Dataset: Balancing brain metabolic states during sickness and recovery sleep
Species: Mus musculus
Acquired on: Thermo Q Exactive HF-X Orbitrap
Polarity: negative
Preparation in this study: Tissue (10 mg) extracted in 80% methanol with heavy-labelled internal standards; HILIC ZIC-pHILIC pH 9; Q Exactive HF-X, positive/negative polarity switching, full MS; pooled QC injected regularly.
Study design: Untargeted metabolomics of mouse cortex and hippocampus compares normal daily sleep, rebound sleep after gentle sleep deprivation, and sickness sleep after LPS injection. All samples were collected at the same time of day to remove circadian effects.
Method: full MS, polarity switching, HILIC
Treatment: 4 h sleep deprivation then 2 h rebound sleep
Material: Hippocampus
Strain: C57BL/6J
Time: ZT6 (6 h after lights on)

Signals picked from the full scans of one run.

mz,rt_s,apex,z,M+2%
174.9468,580,3.5e5,-,-
261.0967,580,3.0e5,-,-
268.9159,581,6.4e5,-,-
85.0294,581,6.2e5,-,-
123.9463,581,5.9e5,-,-
194.9057,581,5.3e5,-,-
105.9358,581,3.5e5,-,-
84.0090,582,1.7e6,-,-
317.0277,582,1.5e6,1,-
251.0036,582,3.4e5,-,-
377.0125,582,3.1e5,-,-
328.9807,582,3.0e5,-,-
302.5334,583,3.3e6,2,-
148.0331,583,3.0e6,1,-
73.0294,583,2.0e6,-,-
171.1390,583,1.4e6,-,-
102.0559,583,9.9e5,-,-
275.1249,583,7.8e5,1,-
149.0339,583,5.7e5,-,-
380.0264,583,5.0e5,-,-
253.0499,583,5.0e5,-,-
147.0156,583,4.1e5,-,-
147.0333,583,3.7e5,-,-
88.0403,585,1.8e6,1,-
421.0644,585,1.3e6,1,-
259.0223,585,1.1e6,1,-
247.0306,585,8.9e5,-,-
103.0400,585,8.9e5,-,-
67.3431,585,7.4e5,-,-
67.3437,585,5.0e5,-,-
120.9807,585,4.0e5,-,-
172.0251,585,3.9e5,-,-
147.0260,585,3.5e5,-,-
147.0326,585,3.5e5,-,-
192.0179,586,8.0e5,-,-
273.0381,586,7.4e5,-,-
130.0620,586,5.4e5,-,-
232.0103,586,3.8e5,-,-
637.0584,587,1.4e6,1,-
243.0273,587,8.9e5,-,-
